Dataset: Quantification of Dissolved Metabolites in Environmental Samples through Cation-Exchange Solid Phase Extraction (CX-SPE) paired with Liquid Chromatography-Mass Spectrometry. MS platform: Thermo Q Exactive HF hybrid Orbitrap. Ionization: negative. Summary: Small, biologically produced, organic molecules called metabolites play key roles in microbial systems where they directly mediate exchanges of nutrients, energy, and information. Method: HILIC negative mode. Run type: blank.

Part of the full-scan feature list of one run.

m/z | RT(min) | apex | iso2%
218.105 | 3.19 | 4.6e4 | -
223.074 | 3.19 | 4.6e4 | -
229.084 | 3.19 | 4.1e4 | -
230.043 | 3.21 | 8.9e4 | -
138.030 | 3.21 | 4.7e4 | -
137.035 | 3.22 | 2.5e5 | -
167.053 | 3.24 | 1.3e5 | -
212.130 | 3.24 | 6.8e4 | -
135.987 | 3.24 | 5.3e4 | -
152.035 | 3.24 | 4.8e4 | -
94.029 | 3.27 | 2.6e5 | -
148.070 | 3.27 | 1.2e5 | -
473.283 | 3.27 | 7.5e4 | -
226.018 | 3.27 | 4.4e4 | -
154.080 | 3.29 | 4.9e4 | -
227.171 | 3.30 | 5.9e4 | -
61.002 | 3.32 | 2.5e5 | -
229.037 | 3.32 | 7.7e4 | -
185.154 | 3.32 | 4.3e4 | -
61.017 | 3.35 | 1.1e5 | -
140.985 | 3.35 | 5.0e4 | -
162.970 | 3.36 | 4.6e4 | -
171.056 | 3.36 | 4.3e4 | -
125.071 | 3.36 | 4.3e4 | -
214.081 | 3.38 | 2.4e5 | -
181.991 | 3.38 | 8.4e4 | -
255.100 | 3.38 | 5.8e4 | -
112.070 | 3.38 | 5.5e4 | -
147.030 | 3.38 | 5.1e4 | -
172.070 | 3.38 | 4.6e4 | -
78.973 | 3.38 | 4.3e4 | -
248.080 | 3.38 | 4.3e4 | -
66.009 | 3.40 | 3.5e5 | -
111.055 | 3.40 | 3.1e5 | -
135.067 | 3.40 | 2.9e5 | -
177.078 | 3.40 | 2.7e5 | -
138.066 | 3.40 | 2.5e5 | -
175.062 | 3.40 | 2.5e5 | -
96.056 | 3.40 | 2.4e5 | -
123.067 | 3.40 | 2.3e5 | -
97.040 | 3.40 | 2.2e5 | -
172.062 | 3.40 | 2.1e5 | -
173.083 | 3.40 | 2.1e5 | -
134.071 | 3.40 | 1.8e5 | -
121.040 | 3.40 | 1.8e5 | -
161.083 | 3.40 | 1.6e5 | -
190.073 | 3.40 | 1.5e5 | -
104.024 | 3.40 | 1.5e5 | -
160.062 | 3.40 | 1.4e5 | -
161.046 | 3.40 | 1.4e5 | -
133.040 | 3.40 | 1.3e5 | -
174.078 | 3.40 | 1.2e5 | -
94.040 | 3.40 | 1.1e5 | -
165.078 | 3.40 | 1.0e5 | -
109.051 | 3.40 | 9.4e4 | -
179.057 | 3.40 | 9.3e4 | -
174.067 | 3.40 | 9.2e4 | -
188.094 | 3.40 | 8.8e4 | -
152.046 | 3.40 | 8.6e4 | -
204.089 | 3.40 | 7.6e4 | -
229.063 | 3.40 | 7.6e4 | -
135.030 | 3.40 | 7.3e4 | -
211.074 | 3.40 | 7.2e4 | -
139.050 | 3.40 | 7.0e4 | -
178.062 | 3.40 | 6.6e4 | -
187.073 | 3.40 | 6.3e4 | -
84.044 | 3.40 | 6.1e4 | -
151.051 | 3.40 | 5.8e4 | -
149.083 | 3.40 | 5.6e4 | -
215.105 | 3.40 | 5.4e4 | -
235.000 | 3.40 | 5.2e4 | -
126.030 | 3.40 | 5.0e4 | -
176.057 | 3.40 | 4.6e4 | -
158.035 | 3.40 | 4.4e4 | -
215.093 | 3.40 | 4.3e4 | -
154.025 | 3.41 | 9.3e4 | -
160.991 | 3.41 | 7.2e4 | -
84.027 | 3.43 | 5.7e4 | -
88.039 | 3.44 | 9.2e4 | -
98.024 | 3.46 | 1.8e5 | -
118.029 | 3.46 | 5.0e4 | -
194.906 | 3.47 | 9.6e4 | -
61.116 | 3.49 | 1.7e5 | -
212.133 | 3.50 | 6.5e4 | -
176.082 | 3.50 | 6.2e4 | -
61.027 | 3.50 | 6.2e4 | -
90.009 | 3.52 | 2.7e5 | -
116.024 | 3.52 | 2.1e5 | -
93.008 | 3.52 | 2.0e5 | -
144.056 | 3.52 | 1.9e5 | -
101.060 | 3.52 | 1.7e5 | -
189.078 | 3.52 | 1.6e5 | -
89.013 | 3.52 | 1.5e5 | -
162.078 | 3.52 | 1.4e5 | -
184.062 | 3.52 | 1.3e5 | -
119.024 | 3.52 | 1.0e5 | -
156.056 | 3.52 | 1.0e5 | -
158.046 | 3.52 | 9.0e4 | -
142.040 | 3.52 | 8.2e4 | -
227.105 | 3.52 | 6.6e4 | -
243.100 | 3.52 | 6.5e4 | -
255.100 | 3.52 | 4.8e4 | -
241.085 | 3.52 | 4.4e4 | -
160.051 | 3.54 | 1.2e5 | -
216.089 | 3.54 | 1.1e5 | -
142.014 | 3.54 | 1.0e5 | -
227.169 | 3.54 | 6.1e4 | -
197.083 | 3.54 | 5.0e4 | -
180.030 | 3.55 | 4.6e4 | -
134.972 | 3.55 | 4.4e4 | -
61.002 | 3.57 | 1.2e5 | -
175.024 | 3.57 | 4.1e4 | -
198.954 | 3.58 | 5.1e4 | -
166.014 | 3.58 | 4.5e4 | -
141.074 | 3.60 | 9.0e4 | -
212.134 | 3.60 | 6.5e4 | -
186.078 | 3.61 | 3.2e5 | -
66.009 | 3.61 | 3.1e5 | -
107.024 | 3.61 | 3.0e5 | -
122.035 | 3.61 | 2.8e5 | -
108.056 | 3.61 | 2.2e5 | -
198.078 | 3.61 | 2.2e5 | -
146.072 | 3.61 | 2.0e5 | -
76.987 | 3.61 | 1.6e5 | -
185.083 | 3.61 | 1.4e5 | -
210.078 | 3.61 | 1.4e5 | -
141.001 | 3.61 | 1.3e5 | -
107.037 | 3.61 | 1.1e5 | -
115.029 | 3.61 | 9.9e4 | -
79.029 | 3.61 | 9.2e4 | -
119.043 | 3.61 | 8.7e4 | -
117.019 | 3.61 | 8.6e4 | -
117.045 | 3.61 | 8.2e4 | -
201.089 | 3.61 | 7.9e4 | -
237.090 | 3.61 | 7.9e4 | -
138.030 | 3.61 | 7.7e4 | -
214.109 | 3.61 | 5.7e4 | -
170.046 | 3.61 | 5.4e4 | -
200.057 | 3.61 | 5.3e4 | -
230.105 | 3.61 | 5.0e4 | -
108.044 | 3.61 | 4.8e4 | -
98.035 | 3.63 | 6.9e4 | -
174.954 | 3.63 | 6.9e4 | -
154.014 | 3.63 | 5.2e4 | -
169.069 | 3.64 | 3.5e5 | -
145.040 | 3.64 | 2.1e5 | -
215.002 | 3.64 | 2.1e5 | -
242.013 | 3.64 | 1.0e5 | -
87.019 | 3.64 | 8.7e4 | -
187.051 | 3.64 | 4.4e4 | -
171.831 | 3.64 | 4.1e4 | -
167.053 | 3.66 | 1.4e5 | -
230.013 | 3.68 | 7.1e4 | -
90.009 | 3.69 | 2.8e5 | -
119.061 | 3.69 | 1.6e5 | -
148.062 | 3.69 | 1.1e5 | -
191.094 | 3.69 | 1.1e5 | -
133.059 | 3.69 | 1.1e5 | -
164.046 | 3.69 | 8.3e4 | -
239.106 | 3.69 | 7.1e4 | -
127.076 | 3.69 | 6.2e4 | -
189.981 | 3.69 | 5.7e4 | -
146.046 | 3.69 | 5.6e4 | -
159.030 | 3.69 | 5.4e4 | -
176.046 | 3.69 | 4.9e4 | -
215.093 | 3.69 | 4.8e4 | -
172.070 | 3.69 | 4.8e4 | -
225.077 | 3.69 | 4.1e4 | -
61.998 | 3.71 | 9.1e4 | -
212.131 | 3.71 | 7.9e4 | -
225.981 | 3.71 | 5.8e4 | -
168.999 | 3.71 | 5.7e4 | -
233.155 | 3.71 | 5.7e4 | -
221.082 | 3.71 | 5.4e4 | -
178.050 | 3.71 | 4.4e4 | -
155.071 | 3.72 | 1.8e5 | -
103.039 | 3.72 | 1.3e5 | -
199.061 | 3.72 | 5.7e4 | -
61.036 | 3.72 | 5.1e4 | -
154.062 | 3.72 | 4.7e4 | -
201.023 | 3.74 | 1.9e5 | -
139.014 | 3.74 | 1.7e5 | -
212.016 | 3.74 | 6.0e4 | -
65.997 | 3.75 | 2.0e5 | -
108.019 | 3.75 | 1.5e5 | -
84.027 | 3.75 | 6.5e4 | -
258.922 | 3.75 | 6.5e4 | -
214.026 | 3.75 | 6.4e4 | -
93.972 | 3.75 | 4.4e4 | -
125.899 | 3.75 | 4.3e4 | -
155.988 | 3.77 | 2.0e5 | -
69.008 | 3.77 | 1.7e5 | -
194.076 | 3.77 | 1.3e5 | -
76.987 | 3.77 | 9.0e4 | -
226.990 | 3.77 | 7.8e4 | -
128.034 | 3.77 | 7.7e4 | -
76.003 | 3.77 | 5.5e4 | -
153.030 | 3.77 | 4.7e4 | -
94.004 | 3.77 | 4.5e4 | -
140.985 | 3.79 | 5.0e4 | -
94.962 | 3.79 | 4.5e4 | -
61.005 | 3.80 | 4.5e4 | -
265.157 | 3.82 | 4.0e4 | -
200.002 | 3.83 | 2.8e5 | -
110.975 | 3.83 | 1.7e5 | -
232.925 | 3.83 | 1.3e5 | -
61.027 | 3.83 | 7.8e4 | -
188.939 | 3.83 | 6.2e4 | -
94.997 | 3.83 | 4.5e4 | -
140.046 | 3.85 | 6.2e4 | -
186.030 | 3.85 | 6.1e4 | -
225.077 | 3.85 | 4.4e4 | -
117.928 | 3.85 | 4.1e4 | -
209.999 | 3.86 | 1.4e5 | -
113.023 | 3.86 | 8.7e4 | -
118.029 | 3.86 | 7.0e4 | -
198.004 | 3.86 | 5.2e4 | -
152.035 | 3.86 | 5.1e4 | -
178.062 | 3.86 | 4.8e4 | -
146.072 | 3.88 | 1.8e5 | -
100.003 | 3.88 | 9.7e4 | -
239.106 | 3.88 | 6.7e4 | -
227.163 | 3.88 | 6.4e4 | -
166.957 | 3.88 | 6.2e4 | -
144.056 | 3.90 | 1.7e5 | -
134.059 | 3.90 | 6.9e4 | -
171.056 | 3.90 | 4.3e4 | -
82.029 | 3.91 | 3.3e5 | -
115.026 | 3.91 | 2.8e5 | -
135.067 | 3.91 | 1.7e5 | -
210.078 | 3.91 | 9.5e4 | -
61.027 | 3.91 | 6.5e4 | -
243.100 | 3.91 | 5.9e4 | -
211.074 | 3.91 | 5.6e4 | -
255.100 | 3.91 | 4.5e4 | -
131.035 | 3.93 | 3.3e5 | -
147.067 | 3.93 | 2.8e5 | -
95.024 | 3.93 | 2.7e5 | -
116.024 | 3.93 | 1.8e5 | -
93.008 | 3.93 | 1.7e5 | -
162.078 | 3.93 | 1.5e5 | -
134.071 | 3.93 | 1.4e5 | -
89.013 | 3.93 | 1.3e5 | -
135.055 | 3.93 | 1.2e5 | -
160.051 | 3.93 | 1.1e5 | -
151.062 | 3.93 | 6.2e4 | -
176.082 | 3.93 | 5.7e4 | -
137.046 | 3.93 | 5.7e4 | -
155.035 | 3.93 | 5.5e4 | -
230.105 | 3.93 | 5.0e4 | -
187.073 | 3.93 | 4.5e4 | -
183.004 | 3.93 | 4.4e4 | -
146.054 | 3.93 | 4.4e4 | -
129.055 | 3.94 | 7.7e4 | -
199.074 | 3.94 | 5.8e4 | -
254.104 | 3.94 | 4.2e4 | -
125.071 | 3.94 | 4.2e4 | -
229.084 | 3.94 | 4.1e4 | -
180.077 | 3.94 | 4.0e4 | -
160.070 | 3.94 | 4.0e4 | -
84.950 | 3.96 | 3.2e5 | -
109.028 | 3.96 | 5.1e4 | -
111.019 | 3.97 | 1.1e5 | -
131.044 | 3.97 | 4.3e4 | -
129.018 | 3.97 | 4.2e4 | -
147.031 | 3.97 | 4.1e4 | -
61.017 | 3.99 | 1.2e5 | -
218.105 | 4.00 | 5.0e4 | -
168.030 | 4.00 | 4.7e4 | -
61.116 | 4.02 | 1.8e5 | -
133.040 | 4.02 | 9.9e4 | -
158.072 | 4.02 | 6.0e4 | -
260.130 | 4.02 | 5.2e4 | -
227.105 | 4.02 | 4.8e4 | -
242.104 | 4.02 | 4.5e4 | -
126.055 | 4.02 | 4.5e4 | -
61.027 | 4.04 | 6.8e4 | -
215.010 | 4.04 | 5.2e4 | -
200.057 | 4.04 | 5.1e4 | -
185.012 | 4.04 | 4.4e4 | -
119.034 | 4.07 | 6.3e4 | -
281.249 | 4.10 | 5.5e4 | -
212.134 | 4.10 | 5.2e4 | -
185.154 | 4.10 | 4.7e4 | -
208.934 | 4.11 | 2.2e5 | -
242.013 | 4.11 | 1.4e5 | -
210.932 | 4.11 | 1.1e5 | -
196.065 | 4.11 | 1.1e5 | -
326.115 | 4.11 | 4.5e4 | -
286.913 | 4.13 | 8.8e4 | -
243.008 | 4.13 | 8.6e4 | -
192.030 | 4.13 | 8.6e4 | -
108.044 | 4.13 | 8.5e4 | -
256.029 | 4.13 | 8.2e4 | -
139.050 | 4.13 | 5.1e4 | -
155.018 | 4.13 | 4.2e4 | -
164.002 | 4.13 | 4.1e4 | -
87.019 | 4.14 | 4.4e4 | -
76.987 | 4.16 | 7.6e4 | -
94.997 | 4.16 | 4.4e4 | -
167.053 | 4.19 | 1.1e5 | -
61.027 | 4.19 | 7.0e4 | -
228.070 | 4.19 | 4.4e4 | -
108.044 | 4.21 | 8.6e4 | -
200.002 | 4.22 | 1.5e5 | -
146.024 | 4.22 | 9.7e4 | -
227.159 | 4.27 | 6.5e4 | -
104.024 | 4.30 | 1.3e5 | -
328.156 | 4.30 | 5.1e4 | -
227.157 | 4.33 | 6.2e4 | -
312.172 | 4.33 | 4.8e4 | -
252.101 | 4.33 | 4.6e4 | -
193.073 | 4.33 | 4.3e4 | -
131.043 | 4.33 | 4.3e4 | -
257.240 | 4.35 | 4.4e4 | -
139.998 | 4.36 | 1.7e5 | -
183.067 | 4.36 | 1.2e5 | -
146.035 | 4.36 | 1.1e5 | -
156.056 | 4.36 | 8.9e4 | -
158.046 | 4.36 | 8.4e4 | -
188.057 | 4.36 | 7.0e4 | -
242.105 | 4.36 | 5.8e4 | -
230.105 | 4.36 | 5.7e4 | -
199.062 | 4.36 | 5.7e4 | -
211.074 | 4.36 | 5.3e4 | -
187.073 | 4.36 | 5.3e4 | -
155.035 | 4.36 | 4.7e4 | -
205.073 | 4.36 | 4.3e4 | -
241.085 | 4.36 | 4.0e4 | -
159.067 | 4.38 | 2.9e5 | -
122.035 | 4.38 | 2.5e5 | -
172.062 | 4.38 | 1.8e5 | -
200.094 | 4.38 | 1.3e5 | -
119.060 | 4.38 | 1.1e5 | -
202.073 | 4.38 | 1.1e5 | -
76.987 | 4.38 | 1.1e5 | -
188.094 | 4.38 | 7.1e4 | -
163.014 | 4.38 | 6.8e4 | -
199.073 | 4.38 | 6.7e4 | -
197.083 | 4.38 | 4.3e4 | -
187.097 | 4.38 | 4.0e4 | -
167.053 | 4.40 | 1.3e5 | -
74.032 | 4.40 | 6.4e4 | -
138.030 | 4.40 | 5.5e4 | -
142.050 | 4.41 | 4.3e4 | -
159.030 | 4.43 | 4.0e4 | -
61.003 | 4.44 | 6.1e4 | -
61.116 | 4.46 | 1.4e5 | -
154.025 | 4.52 | 5.4e4 | -
288.910 | 4.52 | 4.3e4 | -
123.067 | 4.54 | 2.0e5 | -
101.060 | 4.54 | 1.8e5 | -
178.073 | 4.54 | 4.5e4 | -
141.001 | 4.58 | 1.5e5 | -
173.957 | 4.58 | 1.1e5 | -
162.959 | 4.58 | 5.9e4 | -
171.831 | 4.58 | 4.9e4 | -
210.059 | 4.60 | 2.2e5 | -
61.027 | 4.60 | 7.9e4 | -
165.041 | 4.60 | 6.0e4 | -
326.188 | 4.60 | 4.4e4 | -
212.132 | 4.62 | 8.5e4 | -
155.946 | 4.62 | 7.0e4 | -
93.020 | 4.62 | 5.7e4 | -
421.170 | 4.62 | 5.0e4 | -
68.024 | 4.62 | 4.6e4 | -
76.003 | 4.62 | 4.1e4 | -
71.013 | 4.63 | 1.0e5 | -
74.024 | 4.63 | 9.7e4 | -
194.940 | 4.63 | 6.5e4 | -
142.050 | 4.65 | 5.7e4 | -
227.154 | 4.66 | 7.1e4 | -
265.896 | 4.68 | 4.1e4 | -
61.001 | 4.69 | 2.9e5 | -
162.030 | 4.69 | 1.7e5 | -
137.035 | 4.71 | 3.1e5 | -
175.062 | 4.71 | 3.1e5 | -
172.062 | 4.71 | 2.9e5 | -
116.024 | 4.71 | 2.8e5 | -
146.072 | 4.71 | 2.7e5 | -
173.083 | 4.71 | 2.6e5 | -
162.078 | 4.71 | 2.6e5 | -
89.013 | 4.71 | 2.6e5 | -
93.008 | 4.71 | 2.5e5 | -
121.040 | 4.71 | 1.9e5 | -
187.062 | 4.71 | 1.9e5 | -
210.078 | 4.71 | 1.9e5 | -
156.056 | 4.71 | 1.8e5 | -
200.094 | 4.71 | 1.8e5 | -
185.083 | 4.71 | 1.8e5 | -
160.051 | 4.71 | 1.7e5 | -
174.078 | 4.71 | 1.7e5 | -
225.089 | 4.71 | 1.6e5 | -
183.067 | 4.71 | 1.6e5 | -
239.105 | 4.71 | 1.6e5 | -
190.073 | 4.71 | 1.6e5 | -
146.035 | 4.71 | 1.5e5 | -
216.089 | 4.71 | 1.5e5 | -
133.040 | 4.71 | 1.4e5 | -
160.062 | 4.71 | 1.4e5 | -
